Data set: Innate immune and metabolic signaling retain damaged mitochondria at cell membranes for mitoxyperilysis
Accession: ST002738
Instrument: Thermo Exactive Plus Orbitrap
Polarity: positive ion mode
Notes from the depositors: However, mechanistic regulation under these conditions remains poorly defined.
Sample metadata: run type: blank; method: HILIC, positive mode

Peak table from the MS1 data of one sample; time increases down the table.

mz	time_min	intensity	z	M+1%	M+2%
90.9765	18.98	6.7e5	-	-	-
187.0625	18.98	4.1e5	-	-	-
268.9497	18.98	3.7e5	-	-	-
359.9592	18.98	3.0e5	-	-	-
745.6221	18.98	2.6e5	-	-	-
663.9877	18.98	2.3e5	-	-	-
351.1741	18.98	1.9e5	-	-	-
555.4732	18.98	1.9e5	-	-	-
679.4774	18.98	1.7e5	-	-	-
157.0844	18.98	8.3e4	-	-	-
106.9964	19.02	1.2e6	-	-	-
149.0233	19.02	3.5e5	-	-	-
365.0164	19.02	2.5e5	-	-	-
80.9478	19.05	1.2e6	-	-	-
88.0756	19.05	6.8e5	-	-	-
608.9657	19.05	3.9e5	-	-	-
528.9584	19.05	2.9e5	-	-	-
354.0081	19.05	2.6e5	-	-	-
411.0037	19.05	2.0e5	-	-	-
621.9732	19.05	1.8e5	-	-	-
104.9816	19.05	1.8e5	-	-	-
244.1773	19.05	9.1e4	-	-	-
122.0963	19.05	7.9e4	-	-	-
529.0229	19.09	3.4e5	-	-	-
268.9516	19.09	3.2e5	-	-	-
638.9975	19.09	2.5e5	-	-	-
854.9962	19.09	2.1e5	-	-	-
523.9657	19.09	2.1e5	-	-	-
329.0007	19.09	2.1e5	-	-	-
585.9844	19.09	1.9e5	-	-	-
169.0858	19.09	1.8e5	-	-	-
134.0633	19.09	1.6e5	-	-	-
119.0078	19.09	8.3e4	-	-	-
738.9662	19.13	1.4e6	-	-	-
328.9532	19.13	8.9e5	-	-	-
83.0854	19.13	7.6e5	-	-	-
162.9508	19.13	6.4e5	-	-	-
790.9916	19.13	5.0e5	-	-	-
417.9793	19.13	2.8e5	-	-	-
164.9478	19.13	2.2e5	-	-	-
441.9622	19.13	2.1e5	-	-	-
667.9877	19.13	1.8e5	-	-	-
517.9813	19.13	1.7e5	-	-	-
253.0472	19.13	1.7e5	-	-	-
269.2469	19.13	1.3e5	-	-	-
337.9883	19.13	1.0e5	-	-	-
690.9667	19.17	3.5e5	-	-	-
760.4781	19.17	2.5e5	-	-	-
568.4902	19.17	2.3e5	-	-	-
708.9888	19.17	1.8e5	-	-	-
692.9623	19.17	1.8e5	-	-	-
720.9997	19.17	1.7e5	-	-	-
599.9842	19.17	1.6e5	-	-	-
268.8745	19.17	1.4e5	-	-	-
271.1870	19.17	1.3e5	-	-	-
820.9424	19.17	7.8e4	-	-	-
456.9649	19.21	9.3e5	-	-	-
538.9685	19.21	9.1e5	1	16	-
620.9698	19.21	8.2e5	-	-	-
567.9883	19.21	7.1e5	-	-	-
526.9629	19.21	6.1e5	-	-	-
784.9747	19.21	5.8e5	-	-	-
105.0204	19.21	5.1e5	-	-	-
608.9903	19.21	4.5e5	-	-	-
772.9932	19.21	3.1e5	-	-	-
813.9961	19.21	2.8e5	-	-	-
768.9555	19.21	2.3e5	-	-	-
392.9886	19.21	2.2e5	-	-	-
353.9751	19.21	1.7e5	-	-	-
105.0031	19.21	1.4e5	-	-	-
432.7694	19.21	1.2e5	-	-	-
104.9773	19.21	9.6e4	-	-	-
251.0317	19.25	7.6e5	-	-	-
649.9911	19.25	4.8e5	-	-	-
271.9723	19.25	4.7e5	-	-	-
268.9492	19.25	4.0e5	-	-	-
866.9776	19.25	3.1e5	-	-	-
213.0755	19.25	2.7e5	-	-	-
164.1390	19.25	2.0e5	-	-	-
703.9756	19.25	1.9e5	-	-	-
186.9672	19.25	1.6e5	-	-	-
249.2053	19.25	1.5e5	-	-	-
269.0514	19.25	1.4e5	-	-	-
426.2172	19.25	1.3e5	-	-	-
164.9953	19.28	4.2e5	-	-	-
691.4927	19.28	1.8e5	-	-	-
421.3215	19.28	1.2e5	-	-	-
855.4990	19.28	1.0e5	-	-	-
374.9617	19.32	1.1e6	-	-	-
362.9562	19.32	9.9e5	-	-	-
444.9594	19.32	5.6e5	-	-	-
731.9935	19.32	3.8e5	-	-	-
187.0220	19.32	1.3e5	-	-	-
457.9683	19.32	1.2e5	-	-	-
195.9537	19.32	1.2e5	-	-	-
526.9876	19.36	5.9e5	-	-	-
228.9831	19.36	2.5e5	-	-	-
107.9667	19.36	1.8e5	-	-	-
269.1163	19.36	1.8e5	-	-	-
727.9535	19.36	1.4e5	-	-	-
774.9646	19.36	1.3e5	-	-	-
803.0012	19.36	1.0e5	-	-	-
850.9573	19.36	1.0e5	-	-	-
738.9666	19.40	4.1e5	-	-	-
820.9691	19.40	3.3e5	-	-	-
144.9847	19.40	2.7e5	-	-	-
819.9759	19.40	2.4e5	-	-	-
409.9626	19.40	2.3e5	-	-	-
62.9818	19.40	2.1e5	-	-	-
814.4981	19.40	1.4e5	-	-	-
219.0471	19.40	8.6e4	-	-	-
162.9507	19.44	5.9e5	-	-	-
364.9516	19.44	4.2e5	-	-	-
104.9636	19.44	4.1e5	-	-	-
229.0498	19.44	2.1e5	-	-	-
363.9599	19.44	1.2e5	-	-	-
695.9647	19.44	1.2e5	-	-	-
139.0753	19.44	1.1e5	-	-	-
749.9906	19.44	8.5e4	-	-	-
189.9697	19.48	1.1e5	-	-	-
163.0775	19.48	1.0e5	-	-	-
226.9875	19.52	1.4e6	-	-	-
472.9963	19.52	1.4e5	-	-	-
556.9946	19.52	1.3e5	-	-	-
259.1534	19.52	8.5e4	-	-	-
188.1295	19.52	7.8e4	-	-	-
609.4906	19.55	1.3e5	-	-	-
583.9972	19.55	1.1e5	-	-	-
732.4950	19.55	9.9e4	-	-	-
281.9567	19.55	9.2e4	-	-	-
105.0041	19.59	1.2e5	-	-	-
445.9629	19.59	7.9e4	-	-	-
220.9091	19.63	1.1e6	-	-	-
155.9740	19.63	2.3e5	-	-	-
759.9773	19.63	1.7e5	-	-	-
527.4895	19.63	1.5e5	-	-	-
577.9743	19.63	8.8e4	-	-	-
213.1094	19.63	8.0e4	-	-	-
277.9561	19.67	2.4e5	-	-	-
737.9736	19.67	1.6e5	-	-	-
105.0211	19.67	1.5e5	-	-	-
163.0776	19.67	1.2e5	-	-	-
801.9706	19.67	1.1e5	-	-	-
485.9858	19.67	8.7e4	-	-	-
375.9652	19.71	9.5e4	-	-	-
667.9740	19.71	9.3e4	-	-	-
207.0969	19.71	7.6e4	-	-	-
867.9805	19.71	7.5e4	-	-	-
164.1389	19.75	2.4e5	-	-	-
854.9712	19.75	1.2e5	-	-	-
702.9722	19.79	6.5e5	-	-	-
282.9488	19.83	4.9e5	-	-	-
142.9385	19.83	1.3e5	-	-	-
712.9253	19.83	1.3e5	-	-	-
678.9280	19.83	8.4e4	-	-	-
62.9818	19.87	2.2e5	-	-	-
514.9239	19.87	1.1e5	-	-	-
284.9715	19.87	9.6e4	-	-	-
555.9662	19.87	7.8e4	-	-	-
760.9307	19.91	8.6e4	-	-	-
275.1634	19.91	8.4e4	-	-	-
390.9930	19.95	7.8e4	-	-	-
284.9463	19.99	7.7e4	-	-	-
82.9448	20.03	1.6e6	-	-	-
155.9741	20.03	1.1e6	-	-	-
278.9531	20.03	6.0e5	-	-	-
220.9092	20.03	5.2e5	-	-	-
360.9559	20.03	4.2e5	-	-	-
197.0006	20.03	4.2e5	-	-	-
222.9062	20.03	3.7e5	-	-	-
196.9505	20.03	2.2e5	-	-	-
442.9590	20.03	2.1e5	-	-	-
173.9847	20.03	1.9e5	-	-	-
302.9117	20.03	1.5e5	-	-	-
468.9150	20.03	1.2e5	-	-	-
430.1608	20.03	1.1e5	-	-	-
173.0785	20.03	9.5e4	-	-	-
350.9173	20.03	8.5e4	-	-	-
359.1234	20.07	2.6e5	-	-	-
153.0634	20.07	2.5e5	-	-	-
386.1232	20.07	1.7e5	-	-	-
366.9491	20.07	9.2e4	-	-	-
265.1152	20.07	8.4e4	-	-	-
217.1044	20.07	8.0e4	-	-	-
344.1125	20.07	7.9e4	-	-	-
280.9534	20.11	1.1e6	-	-	-
167.0789	20.11	1.6e5	-	-	-
250.9486	20.11	7.7e4	-	-	-
129.1021	20.15	1.2e5	-	-	-
268.9145	20.15	1.0e5	-	-	-
202.9432	20.19	8.8e4	-	-	-
155.9741	20.23	1.1e6	-	-	-
197.0006	20.23	6.4e5	-	-	-
278.9531	20.23	3.2e5	-	-	-
173.9847	20.23	2.7e5	-	-	-
360.9559	20.23	2.2e5	-	-	-
162.0088	20.23	1.0e5	-	-	-
142.1226	20.35	1.1e6	1	9	-
130.0862	20.35	6.9e5	1	8	-
83.0603	20.35	1.8e5	-	-	-
133.0793	20.35	9.1e4	-	-	-
271.2373	20.43	9.3e4	-	-	-
267.9672	20.43	8.9e4	-	-	-
85.0759	20.47	8.3e4	-	-	-
163.0785	20.51	1.2e5	-	-	-
115.1229	20.59	8.8e4	-	-	-
163.0776	20.63	1.3e5	-	-	-
184.1443	20.72	1.0e5	-	-	-
292.8756	20.72	8.5e4	-	-	-
170.1286	20.84	5.1e5	-	-	-
278.9531	20.84	2.1e5	-	-	-
360.9559	20.84	1.2e5	-	-	-
219.0471	20.84	8.1e4	-	-	-
256.8202	20.88	1.6e5	-	-	-
82.9448	21.00	9.6e5	-	-	-
244.9535	21.00	7.3e5	-	-	-
198.8620	21.00	2.0e5	-	-	-
196.8649	21.00	1.8e5	-	-	-
220.9092	21.00	1.4e5	-	-	-
163.1879	21.00	1.2e5	-	-	-
258.8172	21.00	8.5e4	-	-	-
140.9034	21.00	7.9e4	-	-	-
271.2374	21.04	2.0e5	-	-	-
124.0869	21.12	9.1e4	-	-	-
278.9531	21.29	1.6e6	-	-	-
351.0005	21.29	1.3e6	-	-	-
360.9559	21.29	1.1e6	-	-	-
433.0036	21.29	9.6e5	-	-	-
246.9504	21.29	6.6e5	-	-	-
256.8201	21.29	4.9e5	-	-	-
254.8231	21.29	4.2e5	-	-	-
196.8649	21.29	4.0e5	-	-	-
198.8620	21.29	3.2e5	-	-	-
314.7785	21.29	2.7e5	-	-	-
153.9788	21.29	2.2e5	-	-	-
173.9847	21.33	7.1e5	-	-	-
215.0111	21.33	1.4e5	-	-	-
197.0007	21.37	1.4e6	-	-	-
196.9506	21.37	3.5e5	-	-	-
246.9504	21.69	1.7e6	-	-	-
220.9091	21.69	1.1e6	-	-	-
515.0069	21.69	8.9e5	-	-	-
314.7784	21.69	7.1e5	-	-	-
430.6956	21.69	6.0e5	-	-	-
372.7369	21.69	5.4e5	-	-	-
432.6926	21.69	4.8e5	-	-	-
163.1100	21.69	7.9e4	-	-	-
338.9081	21.85	6.5e5	-	-	-
195.0053	21.85	6.1e5	-	-	-
144.9820	21.85	5.5e5	-	-	-
237.9768	21.85	4.8e5	-	-	-
277.9562	21.85	4.4e5	-	-	-
174.9565	21.85	4.2e5	-	-	-
154.9900	21.85	3.6e5	-	-	-
190.9666	21.85	2.8e5	-	-	-
153.0108	21.85	2.3e5	-	-	-
191.9952	21.85	2.3e5	-	-	-
146.9802	21.85	2.2e5	-	-	-
198.0011	21.85	1.9e5	-	-	-
213.9826	21.85	1.9e5	-	-	-
135.9271	21.85	1.7e5	-	-	-
256.9092	21.85	9.8e4	-	-	-
262.9807	21.85	8.2e4	-	-	-
254.9086	21.89	1.7e6	-	-	-
133.9267	21.89	1.6e6	-	-	-
140.9033	21.89	1.5e6	-	-	-
324.7336	21.89	1.5e6	-	-	-
174.9532	21.89	1.4e6	-	-	-
132.9581	21.89	1.0e6	-	-	-
382.6920	21.89	1.0e6	-	-	-
312.8669	21.89	9.8e5	-	-	-
524.9623	21.89	9.4e5	-	-	-
326.7305	21.89	8.9e5	-	-	-
322.7366	21.89	8.5e5	-	-	-
149.9402	21.89	8.4e5	-	-	-
113.9635	21.89	8.2e5	-	-	-
215.0110	21.89	7.8e5	-	-	-
111.9843	21.89	7.4e5	-	-	-
384.6890	21.89	7.4e5	-	-	-
114.9474	21.89	6.7e5	-	-	-
276.9577	21.89	6.6e5	-	-	-
418.9144	21.89	5.9e5	-	-	-
440.6509	21.89	5.6e5	-	-	-
314.8638	21.89	5.6e5	-	-	-
156.9746	21.89	5.3e5	-	-	-
256.9057	21.89	5.2e5	-	-	-
380.6952	21.89	5.0e5	-	-	-
500.6067	21.89	5.0e5	-	-	-
122.0810	21.89	4.8e5	-	-	-
442.6478	21.89	4.7e5	-	-	-
133.9300	21.89	4.6e5	-	-	-
230.8643	21.89	4.4e5	-	-	-
150.1123	21.89	4.4e5	-	-	-
498.6097	21.89	4.0e5	-	-	-
260.8141	21.89	3.9e5	-	-	-
558.5647	21.89	3.9e5	-	-	-
143.1178	21.89	3.7e5	-	-	-
185.1645	21.89	3.6e5	-	-	-
358.9605	21.89	3.6e5	-	-	-
236.9427	21.89	3.2e5	-	-	-
386.6861	21.89	3.2e5	-	-	-
171.9893	21.89	3.1e5	-	-	-
556.5674	21.89	3.0e5	-	-	-
394.8699	21.89	3.0e5	-	-	-
290.8195	21.89	3.0e5	-	-	-
560.5619	21.89	2.9e5	-	-	-
212.8984	21.89	2.3e5	-	-	-
138.0548	21.89	2.3e5	-	-	-
618.5196	21.89	2.2e5	-	-	-
614.5252	21.89	2.0e5	-	-	-
277.0725	21.89	1.9e5	-	-	-
676.4777	21.89	1.9e5	-	-	-
688.9662	21.89	1.7e5	-	-	-
496.6129	21.89	1.7e5	-	-	-
734.4361	21.89	1.6e5	-	-	-
732.4398	21.89	1.4e5	-	-	-
678.4747	21.89	1.3e5	-	-	-
504.6012	21.89	1.0e5	-	-	-
111.0201	21.89	9.5e4	-	-	-
194.1174	21.93	1.1e5	-	-	-
364.9517	21.97	2.7e5	-	-	-
446.9550	21.97	9.5e4	-	-	-
326.9561	22.01	1.5e6	-	-	-
312.7813	22.01	1.4e6	-	-	-
372.7369	22.01	1.3e6	-	-	-
316.7754	22.01	1.3e6	-	-	-
162.9508	22.01	1.3e6	-	-	-
200.8589	22.01	1.1e6	-	-	-
430.6957	22.01	1.1e6	-	-	-
432.6928	22.01	1.0e6	-	-	-
374.7339	22.01	1.0e6	-	-	-
280.8645	22.01	9.0e5	-	-	-
278.8674	22.01	8.2e5	-	-	-
384.9146	22.01	6.7e5	-	-	-
490.6516	22.01	6.6e5	-	-	-
304.9088	22.01	6.1e5	-	-	-
370.7398	22.01	6.1e5	-	-	-
318.7725	22.01	5.5e5	-	-	-
434.6897	22.01	5.3e5	-	-	-
360.8703	22.01	4.8e5	-	-	-
492.6487	22.01	4.8e5	-	-	-
224.9033	22.01	4.8e5	-	-	-
606.9649	22.01	4.4e5	-	-	-
396.7815	22.01	4.2e5	-	-	-
376.7310	22.01	4.1e5	-	-	-
362.8672	22.01	4.1e5	-	-	-
336.8257	22.01	4.0e5	-	-	-
420.8259	22.01	3.9e5	-	-	-
183.0991	22.01	3.8e5	-	-	-
444.8704	22.01	3.7e5	-	-	-
164.9478	22.01	3.6e5	-	-	-
418.8288	22.01	3.5e5	-	-	-
548.6105	22.01	3.1e5	-	-	-
546.6136	22.01	2.7e5	-	-	-
394.7843	22.01	2.5e5	-	-	-
90.9766	22.01	2.5e5	-	-	-
782.4390	22.01	2.4e5	-	-	-
454.7401	22.01	2.4e5	-	-	-
398.7784	22.01	2.3e5	-	-	-
282.8613	22.01	2.3e5	-	-	-
502.8291	22.01	2.3e5	-	-	-
340.8197	22.01	2.1e5	-	-	-
550.6074	22.01	2.0e5	-	-	-
606.5683	22.01	2.0e5	-	-	-
436.6867	22.01	1.9e5	-	-	-
422.8229	22.01	1.9e5	-	-	-
582.9202	22.01	1.9e5	-	-	-
608.5656	22.01	1.8e5	-	-	-
500.8322	22.01	1.7e5	-	-	-
526.9627	22.01	1.7e5	-	-	-
425.2137	22.01	1.6e5	-	-	-
478.7846	22.01	1.6e5	-	-	-
456.7371	22.01	1.5e5	-	-	-
430.7811	22.01	1.4e5	-	-	-
202.8559	22.01	1.4e5	-	-	-
770.5311	22.01	1.2e5	-	-	-
604.5711	22.01	1.2e5	-	-	-
755.6645	22.01	1.0e5	-	-	-
757.6615	22.01	9.4e4	-	-	-
552.6042	22.01	8.5e4	-	-	-
763.5783	22.01	8.3e4	-	-	-
408.9591	22.05	1.7e6	1	7	28
490.9626	22.05	8.6e5	-	-	-
302.9117	22.05	8.5e5	-	-	-
597.0097	22.05	8.0e5	-	-	-
254.9822	22.05	5.7e5	-	-	-
488.6545	22.05	4.9e5	-	-	-
466.9179	22.05	4.8e5	-	-	-
386.9117	22.05	4.6e5	-	-	-
572.9650	22.05	4.6e5	-	-	-
428.6987	22.05	4.6e5	-	-	-
338.8229	22.05	4.5e5	-	-	-
328.9532	22.05	4.3e5	-	-	-
442.8732	22.05	3.8e5	-	-	-
468.9149	22.05	3.2e5	-	-	-
359.9590	22.05	3.0e5	-	-	-
679.0109	22.05	2.9e5	-	-	-
492.9595	22.05	2.7e5	-	-	-
444.9593	22.05	2.3e5	-	-	-
548.9214	22.05	2.3e5	-	-	-
